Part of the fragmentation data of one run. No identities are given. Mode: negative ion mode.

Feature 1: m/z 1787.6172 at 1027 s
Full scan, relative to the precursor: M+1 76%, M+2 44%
'127.0176': 43 | '127.8031': 33 | '131.8142': 32 | '135.5278': 31 | '146.8224': 33 | '218.9234': 81 | '255.6977': 40 | '497.4714': 62 | '541.4637': 100

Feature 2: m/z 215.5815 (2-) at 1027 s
'83.7296': 27 | '98.7192': 32 | '110.2042': 27 | '125.8717': 87 | '164.4112': 31 | '166.9915': 65 | '173.3641': 32 | '194.9862': 100 | '195.0058': 52 | '197.1170': 34 | '218.9186': 48 | '218.9380': 42

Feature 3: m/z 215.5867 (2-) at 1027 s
'54.7132': 28 | '61.0041': 33 | '61.0072': 55 | '62.2730': 29 | '68.5232': 28 | '80.7643': 31 | '125.8722': 55 | '128.9950': 34 | '143.2957': 27 | '157.8616': 39 | '166.9912': 100 | '167.0083': 32 | '194.9869': 87 | '195.0067': 41

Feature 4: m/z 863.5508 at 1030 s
'61.0048': 71 | '61.0128': 74 | '66.9724': 47 | '80.8746': 51 | '98.9644': 57 | '213.0143': 100 | '249.8868': 58 | '374.2918': 57

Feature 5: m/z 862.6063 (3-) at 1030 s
'808.1049': 100

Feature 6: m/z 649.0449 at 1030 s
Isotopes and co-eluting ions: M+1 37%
'61.0139': 25 | '65.0931': 13 | '83.9509': 13 | '392.9637': 15 | '435.0206': 30 | '649.0458': 100

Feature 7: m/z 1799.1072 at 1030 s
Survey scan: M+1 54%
'155.3219': 24 | '158.9250': 100 | '238.1534': 25 | '238.2360': 28 | '464.4874': 28 | '713.3074': 36 | '1799.0896': 63

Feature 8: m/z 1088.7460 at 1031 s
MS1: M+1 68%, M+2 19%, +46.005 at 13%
'101.0706': 52 | '132.9670': 30 | '143.1180': 93 | '144.1015': 41 | '155.0816': 81 | '186.1241': 97 | '197.1282': 100 | '250.1395': 30 | '256.2042': 34 | '467.7699': 30 | '713.5497': 50 | '713.6753': 47 | '893.6207': 50 | '1088.7394': 67

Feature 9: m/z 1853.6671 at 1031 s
'146.8507': 36 | '192.2425': 42 | '217.9433': 100 | '222.2444': 36 | '232.5392': 40 | '539.4468': 85 | '743.2154': 40 | '1458.3064': 41

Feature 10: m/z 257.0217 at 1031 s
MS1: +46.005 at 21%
'61.0134': 19 | '211.8903': 8 | '213.0140': 100 | '216.9892': 34 | '236.9951': 11 | '257.0210': 48

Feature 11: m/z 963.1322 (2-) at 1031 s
'132.3410': 19 | '181.2228': 19 | '210.0160': 58 | '215.6662': 100 | '225.1845': 19 | '227.2007': 79 | '232.3193': 17 | '307.2076': 16 | '569.3416': 19 | '690.4003': 20 | '1701.8929': 23

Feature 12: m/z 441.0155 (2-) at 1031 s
'53.0723': 5 | '60.8314': 10 | '66.9413': 5 | '74.2065': 4 | '81.5875': 4 | '96.9589': 16 | '144.9640': 6 | '215.6707': 31 | '235.6159': 5 | '338.6137': 5 | '425.0602': 5 | '441.0164': 100

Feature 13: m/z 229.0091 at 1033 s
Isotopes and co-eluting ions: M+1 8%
'229.0090': 100

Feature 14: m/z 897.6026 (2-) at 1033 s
'133.4178': 27 | '217.2243': 93 | '227.2016': 100 | '459.0615': 24 | '670.3984': 32 | '679.4127': 32 | '1109.5175': 27

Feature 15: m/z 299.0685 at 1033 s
'61.0048': 10 | '61.0081': 10 | '192.9901': 5 | '194.9513': 5 | '213.0140': 11 | '232.9845': 6 | '238.9925': 7 | '257.0210': 100 | '278.9847': 52 | '299.0686': 51

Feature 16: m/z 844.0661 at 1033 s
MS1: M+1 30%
'61.0043': 100 | '80.0268': 59 | '280.3394': 57 | '345.0105': 65 | '413.3322': 72 | '716.5242': 70

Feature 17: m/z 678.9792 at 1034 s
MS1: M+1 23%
'51.0117': 4 | '55.9852': 4 | '99.9750': 4 | '150.1464': 4 | '166.9919': 100 | '274.1272': 4 | '314.9855': 18 | '633.9148': 5 | '678.9783': 13

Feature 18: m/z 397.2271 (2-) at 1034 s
'53.7047': 7 | '60.7358': 11 | '63.0389': 8 | '93.4447': 7 | '96.9589': 42 | '130.5663': 9 | '216.8925': 31 | '356.9793': 8 | '397.2270': 100

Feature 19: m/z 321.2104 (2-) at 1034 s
'53.8327': 3 | '60.6735': 3 | '61.0054': 6 | '66.4352': 3 | '96.9590': 44 | '115.2533': 3 | '115.2859': 3 | '149.9771': 3 | '204.6785': 3 | '215.0975': 3 | '254.9860': 6 | '260.7887': 3 | '300.9889': 7 | '321.2101': 100

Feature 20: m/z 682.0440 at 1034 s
'61.0009': 24 | '61.0039': 29 | '111.8965': 20 | '143.0099': 20 | '155.8413': 18 | '213.0132': 41 | '214.0301': 18 | '302.2357': 31 | '453.0331': 100 | '560.9176': 20 | '682.0375': 58

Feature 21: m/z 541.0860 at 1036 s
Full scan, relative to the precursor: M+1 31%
'118.0632': 3 | '195.0231': 8 | '212.9922': 5 | '213.0141': 71 | '257.0040': 5 | '497.0960': 100 | '497.1795': 6

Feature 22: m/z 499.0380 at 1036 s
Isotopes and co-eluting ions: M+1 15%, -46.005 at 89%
'101.9353': 18 | '213.0149': 21 | '302.1925': 19 | '453.0326': 100

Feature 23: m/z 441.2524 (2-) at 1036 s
'51.0858': 10 | '55.1495': 10 | '60.8300': 15 | '88.5793': 10 | '96.9588': 40 | '105.2394': 9 | '123.1949': 10 | '215.6585': 58 | '253.0139': 10 | '287.8773': 10 | '302.1957': 14 | '441.2525': 100 | '451.7865': 11

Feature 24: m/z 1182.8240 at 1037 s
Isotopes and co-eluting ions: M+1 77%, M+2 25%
'178.0265': 55 | '302.2390': 100 | '864.9288': 62 | '919.6679': 72

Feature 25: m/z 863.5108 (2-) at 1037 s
'61.0108': 80 | '61.0139': 80 | '61.2688': 41 | '63.8157': 36 | '66.3449': 40 | '71.9655': 44 | '213.0138': 100 | '251.4272': 41 | '296.0445': 43 | '588.0760': 43 | '845.5591': 44

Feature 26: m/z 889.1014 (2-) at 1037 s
'216.6896': 92 | '227.2019': 100 | '302.1970': 24 | '506.9847': 24 | '513.5260': 19 | '638.7751': 19 | '749.3725': 23 | '1122.5771': 21

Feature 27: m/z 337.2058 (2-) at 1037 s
'56.1758': 4 | '60.7466': 7 | '76.8399': 3 | '77.8860': 3 | '96.9589': 25 | '153.7377': 4 | '156.9755': 3 | '216.6691': 7 | '216.6936': 8 | '266.9848': 8 | '296.9940': 6 | '316.9821': 19 | '337.2058': 100

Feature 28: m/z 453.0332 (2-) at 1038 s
'60.7157': 6 | '97.8591': 5 | '112.9846': 13 | '113.2625': 7 | '143.0108': 25 | '209.0792': 7 | '213.0139': 46 | '217.2555': 21 | '255.0488': 6 | '256.6642': 8 | '453.0351': 100

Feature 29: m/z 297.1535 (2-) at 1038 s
'61.0058': 3 | '61.0089': 2 | '144.9646': 2 | '183.0110': 10 | '183.1384': 3 | '184.0192': 2 | '198.0881': 2 | '217.2497': 3 | '228.9892': 2 | '256.9818': 4 | '276.9901': 7 | '297.1533': 100 | '302.1815': 3 | '302.2482': 2

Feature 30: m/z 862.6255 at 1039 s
'65.9758': 72 | '141.8682': 62 | '183.9075': 61 | '218.9205': 100 | '218.9401': 99 | '432.0734': 67 | '560.0426': 76

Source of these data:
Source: Mus musculus
Acquired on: Thermo Q Exactive HF-X Orbitrap
Method: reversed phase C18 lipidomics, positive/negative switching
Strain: C57BL/6J
Material: liver
Genotype: p53 K316P mutant
Extract: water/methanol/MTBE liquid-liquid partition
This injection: chromatography: Reversed phase; Acquity BEH C18 (100 x 2.1mm, 1.7um)
Title: p53 K316P mutation results in increased liver triglyceride levels and increased rates of de novo lipogenesis.
Repository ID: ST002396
